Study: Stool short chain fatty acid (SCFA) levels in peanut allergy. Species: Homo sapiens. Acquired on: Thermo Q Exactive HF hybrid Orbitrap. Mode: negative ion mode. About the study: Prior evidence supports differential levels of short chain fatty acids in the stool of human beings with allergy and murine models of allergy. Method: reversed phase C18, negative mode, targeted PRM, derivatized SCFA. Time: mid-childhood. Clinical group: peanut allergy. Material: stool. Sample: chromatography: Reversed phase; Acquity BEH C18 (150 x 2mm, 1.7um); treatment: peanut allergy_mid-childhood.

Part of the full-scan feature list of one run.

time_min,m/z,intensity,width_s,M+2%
6.02,188.932,1.4e4,29,-
6.02,357.084,1.3e4,3,-
6.02,426.848,7.8e3,6,-
6.02,367.100,7.7e3,2,-
6.02,333.915,6.8e3,6,-
6.03,174.914,1.8e4,9,-
6.03,265.130,9.3e3,2,-
6.03,235.861,8.4e3,42,-
6.03,152.924,7.2e3,2,-
6.03,261.851,6.8e3,3,-
6.03,373.169,6.3e3,2,-
6.03,398.081,1.6e4,5,-
6.03,336.168,1.2e4,2,-
6.03,228.041,7.3e3,6,-
6.04,384.215,9.8e3,2,-
6.04,200.010,6.6e3,6,-
6.04,366.930,6.5e3,10,-
6.04,236.067,8.6e3,4,-
6.04,366.875,7.1e3,4,-
6.05,447.211,1.2e4,3,-
6.05,373.905,6.7e3,10,-
6.06,384.862,7.6e3,18,-
6.06,168.948,7.4e3,3,-
6.06,203.844,7.1e3,9,-
6.06,470.886,6.4e3,9,-
6.06,259.816,7.3e3,6,-
6.06,329.106,6.7e3,2,-
6.06,384.875,6.5e3,5,-
6.07,242.874,8.2e3,14,-
6.07,330.899,1.4e4,67,-
6.07,257.984,9.4e3,3,-
6.07,462.879,6.8e3,8,-
6.07,168.948,6.8e3,2,-
6.07,295.025,6.7e3,7,-
6.07,430.928,6.7e3,5,-
6.07,296.951,6.5e3,4,-
6.07,230.965,6.3e3,2,-
6.08,362.183,1.3e4,2,-
6.08,322.152,9.4e3,2,-
6.08,187.060,9.2e3,64,-
6.08,291.874,7.9e3,10,-
6.08,259.118,7.3e3,12,-
6.08,187.941,7.2e3,5,-
6.08,166.960,6.9e3,2,-
6.08,240.994,1.9e4,4,-
6.08,400.909,1.0e4,11,-
6.08,259.909,7.1e3,4,-
6.09,180.912,8.6e3,51,-
6.09,444.891,7.7e3,5,-
6.09,385.939,7.3e3,19,-
6.09,277.094,7.2e3,4,-
6.09,174.996,1.8e4,19,-
6.09,334.065,1.5e4,3,-
6.09,152.883,7.3e3,2,-
6.09,186.113,7.3e3,16,-
6.09,369.861,6.5e3,6,-
6.09,204.966,6.4e3,16,-
6.09,319.889,7.8e3,39,-
6.09,317.922,7.0e3,7,-
6.09,162.907,6.9e3,8,-
6.09,352.912,6.4e3,5,-
6.09,196.921,6.3e3,2,-
6.10,153.996,1.6e4,3,-
6.10,174.915,8.6e3,2,-
6.10,163.039,6.7e3,9,-
6.11,168.948,8.0e3,4,-
6.11,301.941,6.9e3,2,-
6.11,321.942,6.7e3,4,-
6.11,159.964,7.2e3,17,-
6.12,283.064,2.2e4,51,-
6.12,421.134,1.2e4,3,-
6.12,173.045,7.7e3,7,-
6.12,308.089,7.5e3,2,-
6.13,416.142,2.7e4,3,-
6.13,391.120,1.3e4,2,-
6.13,252.099,1.1e4,3,-
6.13,373.169,6.7e3,13,-
6.13,306.877,6.5e3,4,-
6.13,261.134,1.5e4,21,-
6.13,165.930,7.9e3,12,-
6.13,269.049,7.0e3,7,-
6.14,209.012,9.0e3,8,-
6.14,296.088,7.5e3,2,-
6.14,355.855,6.4e3,2,-
6.14,186.911,6.8e3,3,-
6.14,183.914,7.8e3,14,-
6.14,287.905,6.6e3,9,-
6.14,426.848,6.5e3,7,-
6.15,312.935,8.6e3,24,-
6.15,196.894,7.7e3,2,-
6.15,366.930,7.2e3,2,-
6.15,430.928,7.1e3,4,-
6.15,187.888,7.1e3,4,-
6.15,263.150,1.0e4,42,-
6.15,333.915,8.5e3,5,-
6.15,329.106,8.2e3,2,-
6.15,384.875,7.4e3,5,-
6.17,423.007,2.3e4,3,-
6.17,457.088,8.2e3,1,-
6.17,388.874,6.8e3,7,-
